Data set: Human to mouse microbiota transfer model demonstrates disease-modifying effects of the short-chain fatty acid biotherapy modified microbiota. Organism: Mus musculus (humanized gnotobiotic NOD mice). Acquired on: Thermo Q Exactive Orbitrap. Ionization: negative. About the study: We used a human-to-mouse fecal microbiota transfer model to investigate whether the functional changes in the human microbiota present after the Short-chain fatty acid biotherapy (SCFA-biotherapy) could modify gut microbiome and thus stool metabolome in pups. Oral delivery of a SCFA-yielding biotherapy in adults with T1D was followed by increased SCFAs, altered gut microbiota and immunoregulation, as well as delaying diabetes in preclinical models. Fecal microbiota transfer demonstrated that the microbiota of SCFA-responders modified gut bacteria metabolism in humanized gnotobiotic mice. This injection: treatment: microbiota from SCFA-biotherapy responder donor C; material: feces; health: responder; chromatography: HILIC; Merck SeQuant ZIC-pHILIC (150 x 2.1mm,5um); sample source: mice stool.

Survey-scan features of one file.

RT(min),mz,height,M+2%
3.25,247.1355,2.7e6,-
3.25,459.3454,1.9e6,-
3.28,355.2635,3.0e6,-
3.28,511.3035,2.9e6,-
3.28,445.3673,2.2e6,-
3.29,525.3246,2.8e6,-
3.66,143.1074,2.6e6,-
3.66,467.3086,2.5e6,-
3.67,445.3321,2.6e6,-
3.69,401.2682,2.0e6,-
3.69,491.2782,2.0e6,-
3.70,470.2593,3.0e6,-
3.70,235.1701,2.7e6,-
3.73,311.1863,2.8e6,-
3.73,529.2823,2.5e6,-
3.75,488.2752,2.8e6,-
3.76,322.2747,2.8e6,-
3.78,570.3155,2.3e6,-
3.78,285.2224,1.8e6,-
3.82,467.3061,2.2e6,-
3.87,247.1619,2.6e6,-
3.87,506.2558,2.1e6,-
3.90,552.3356,2.5e6,-
3.91,219.1750,2.4e6,-
3.91,92.0655,1.9e6,-
3.93,464.3120,2.5e6,-
3.94,320.7297,2.4e6,-
3.94,468.2797,1.7e6,-
3.96,275.1484,2.4e6,-
3.99,355.2851,2.9e6,-
3.99,256.1405,2.7e6,-
4.00,312.2275,2.4e6,-
4.00,283.2063,2.0e6,-
4.03,540.3312,2.8e6,-
4.03,171.1388,2.3e6,-
4.05,401.2689,2.4e6,-
4.05,529.2822,2.0e6,-
4.06,461.3629,2.6e6,-
4.06,277.2329,2.6e6,-
4.06,465.2668,2.3e6,-
